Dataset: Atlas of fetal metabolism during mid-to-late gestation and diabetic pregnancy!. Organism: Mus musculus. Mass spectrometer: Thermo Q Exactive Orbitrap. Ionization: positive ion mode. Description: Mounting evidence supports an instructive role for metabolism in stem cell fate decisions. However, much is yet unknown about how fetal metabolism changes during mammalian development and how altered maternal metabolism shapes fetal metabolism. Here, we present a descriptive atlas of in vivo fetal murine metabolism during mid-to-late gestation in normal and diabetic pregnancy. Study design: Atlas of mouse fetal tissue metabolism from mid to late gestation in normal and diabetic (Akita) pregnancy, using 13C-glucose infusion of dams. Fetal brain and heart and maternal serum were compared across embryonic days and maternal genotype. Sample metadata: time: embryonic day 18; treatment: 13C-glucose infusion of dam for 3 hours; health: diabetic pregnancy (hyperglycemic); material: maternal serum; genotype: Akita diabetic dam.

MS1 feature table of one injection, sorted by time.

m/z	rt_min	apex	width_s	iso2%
276.180	3.64	4.8e4	88	-
212.086	3.64	4.7e4	48	-
126.066	3.64	4.5e4	39	-
342.201	3.64	4.1e4	89	-
267.097	3.64	3.1e4	29	-
183.076	3.64	2.8e4	32	-
240.071	3.64	2.2e4	16	-
160.060	3.64	2.1e4	35	-
187.107	3.70	1.2e5	73	-
139.042	3.70	1.1e5	32	-
242.113	3.70	8.5e4	42	-
271.092	3.70	6.9e4	39	-
90.055	3.70	6.6e4	48	-
256.148	3.70	6.5e4	32	-
136.061	3.70	5.3e4	32	-
162.054	3.70	5.0e4	32	-
276.125	3.70	3.9e4	64	-
146.980	3.70	3.2e4	89	-
165.075	3.70	3.1e4	35	-
179.091	3.70	2.9e4	32	-
135.075	3.70	2.5e4	26	-
371.158	3.70	2.2e4	16	-
197.128	3.70	2.2e4	26	-
167.106	3.70	2.1e4	26	-
146.081	3.75	2.2e5	57	-
250.128	3.75	2.1e5	42	14
114.053	3.75	2.0e5	32	-
114.098	3.75	1.8e5	38	-
112.062	3.75	1.5e5	26	-
114.053	3.75	1.3e5	19	-
328.138	3.75	1.1e5	48	-
156.065	3.75	3.9e4	64	-
293.257	3.75	2.7e4	26	-
387.222	3.75	2.3e4	32	-
159.076	3.75	2.2e4	32	-
117.055	3.75	1.9e4	16	-
176.070	3.80	2.7e5	36	-
214.154	3.80	1.5e5	23	-
171.076	3.80	1.4e5	51	-
114.061	3.80	1.2e5	26	-
176.091	3.80	1.2e5	98	-
395.337	3.80	1.1e5	29	-
114.049	3.80	8.7e4	10	-
186.075	3.80	8.2e4	45	-
154.063	3.80	7.8e4	13	-
215.138	3.80	5.4e4	85	-
182.102	3.80	5.4e4	42	-
270.180	3.80	5.2e4	19	-
600.354	3.80	5.0e4	29	-
190.014	3.80	3.7e4	35	-
182.048	3.80	3.2e4	26	-
234.982	3.80	2.9e4	29	-
393.321	3.80	2.5e4	13	-
151.042	3.80	2.3e4	26	-
183.041	3.80	2.1e4	23	-
114.035	3.85	1.8e5	35	-
168.032	3.85	1.3e5	32	-
344.217	3.85	1.1e5	22	-
115.086	3.85	6.5e4	22	-
151.111	3.85	2.6e4	42	-
405.269	3.85	2.5e4	29	-
186.123	3.85	2.1e4	36	-
111.055	3.85	1.8e4	32	-
325.153	3.91	3.2e5	29	-
115.063	3.91	2.6e5	32	-
146.117	3.91	1.7e5	42	-
136.048	3.91	8.7e4	32	-
175.107	3.91	7.9e4	39	-
279.130	3.91	6.7e4	26	-
158.064	3.91	5.8e4	32	-
113.060	3.91	5.4e4	35	-
141.061	3.91	4.9e4	19	-
271.175	3.91	4.5e4	19	-
352.197	3.91	3.9e4	29	-
361.243	3.91	3.3e4	41	-
211.996	3.91	2.1e4	26	-
174.058	3.91	2.0e4	45	-
192.068	3.96	4.0e5	22	-
290.170	3.96	3.0e5	19	-
114.033	3.96	2.6e5	26	-
114.079	3.96	2.4e5	32	-
184.073	3.96	2.4e5	16	-
149.080	3.96	1.9e5	32	-
200.237	3.96	1.5e5	35	-
114.069	3.96	1.2e5	32	-
199.156	3.96	1.1e5	26	-
141.021	3.96	8.2e4	38	-
186.070	3.96	7.1e4	16	-
95.061	3.96	6.8e4	38	-
339.140	3.96	6.8e4	23	-
114.074	3.96	6.0e4	22	-
203.138	3.96	5.7e4	16	-
192.105	3.96	5.7e4	26	-
114.060	3.96	5.0e4	29	-
244.165	3.96	4.9e4	16	-
158.124	3.96	4.5e4	29	-
141.070	3.96	4.3e4	35	-
233.149	3.96	3.7e4	51	-
252.143	3.96	3.5e4	70	-
334.158	3.96	3.3e4	42	-
212.081	3.96	3.0e4	51	-
100.112	3.96	2.4e4	86	-
166.142	4.01	2.7e5	19	-
166.061	4.01	2.2e5	13	-
241.154	4.01	1.6e5	96	-
148.133	4.01	1.5e5	23	-
147.112	4.01	1.5e5	41	-
138.055	4.01	1.0e5	38	-
120.065	4.01	9.2e4	48	-
259.053	4.01	7.2e4	45	-
166.100	4.01	7.1e4	16	-
212.060	4.01	7.0e4	94	-
166.077	4.01	6.5e4	41	-
142.063	4.01	5.9e4	32	-
191.110	4.01	4.3e4	108	-
230.149	4.01	4.3e4	23	-
237.086	4.01	4.3e4	20	-
314.158	4.01	4.2e4	20	-
276.143	4.01	4.2e4	32	-
544.173	4.01	4.1e4	13	-
170.092	4.01	3.7e4	29	-
241.042	4.01	3.2e4	26	-
374.191	4.01	2.9e4	29	-
247.128	4.01	2.8e4	61	-
355.092	4.01	2.8e4	20	-
232.102	4.01	2.7e4	13	-
214.050	4.01	2.6e4	13	-
167.068	4.01	2.6e4	20	-
212.073	4.01	2.6e4	23	-
221.148	4.01	2.6e4	32	-
386.143	4.01	2.3e4	36	-
332.126	4.01	2.3e4	35	-
181.052	4.07	3.8e5	35	-
226.081	4.07	3.5e5	32	-
294.154	4.07	3.4e5	35	17
331.164	4.07	2.8e5	16	-
298.113	4.07	2.5e5	35	-
211.127	4.07	1.8e5	32	-
143.118	4.07	1.5e5	38	-
419.204	4.07	1.4e5	25	-
404.216	4.07	1.3e5	26	-
149.059	4.07	1.3e5	22	-
230.105	4.07	1.1e5	19	-
346.130	4.07	9.8e4	23	-
300.174	4.07	9.6e4	32	-
188.067	4.07	9.4e4	22	-
447.357	4.07	9.3e4	19	-
300.119	4.07	9.1e4	51	-
212.084	4.07	8.9e4	73	-
214.098	4.07	8.2e4	98	-
652.374	4.07	7.9e4	32	-
117.102	4.07	7.7e4	19	-
118.065	4.07	7.0e4	26	-
141.022	4.07	7.0e4	16	-
131.049	4.07	6.9e4	22	-
114.072	4.07	5.9e4	32	-
210.050	4.07	5.4e4	25	-
152.037	4.07	4.7e4	32	-
158.170	4.07	4.6e4	35	-
246.133	4.07	4.6e4	89	-
114.082	4.07	4.5e4	32	-
85.051	4.07	4.5e4	19	-
425.224	4.07	3.9e4	22	-
336.191	4.07	3.6e4	26	-
244.063	4.07	3.5e4	19	-
333.110	4.07	3.3e4	16	-
297.163	4.07	3.2e4	19	-
91.054	4.07	2.8e4	13	-
184.117	4.07	2.3e4	19	-
166.143	4.12	3.3e5	22	-
166.106	4.12	3.0e5	38	-
166.109	4.12	2.8e5	19	-
166.093	4.12	2.3e5	29	-
166.080	4.12	2.2e5	22	-
167.083	4.12	1.5e5	22	-
103.054	4.12	1.2e5	26	-
251.173	4.12	1.1e5	22	-
212.129	4.12	1.0e5	51	-
301.138	4.12	1.0e5	35	-
302.159	4.12	9.3e4	19	-
200.091	4.12	7.6e4	45	-
141.110	4.12	7.0e4	41	-
183.068	4.12	5.4e4	29	-
241.106	4.12	5.1e4	58	-
327.154	4.12	5.0e4	16	-
406.132	4.12	4.7e4	13	-
185.057	4.12	4.3e4	45	-
227.138	4.12	4.2e4	45	-
166.056	4.12	4.2e4	32	-
472.179	4.12	4.1e4	19	-
115.050	4.12	4.1e4	32	-
266.140	4.12	3.6e4	13	-
350.135	4.12	3.2e4	19	-
324.128	4.12	2.9e4	22	-
163.042	4.12	2.9e4	23	-
131.070	4.12	2.4e4	23	-
166.064	4.18	2.9e5	19	-
338.086	4.18	1.8e5	42	-
265.138	4.18	1.0e5	32	-
258.080	4.18	9.6e4	19	-
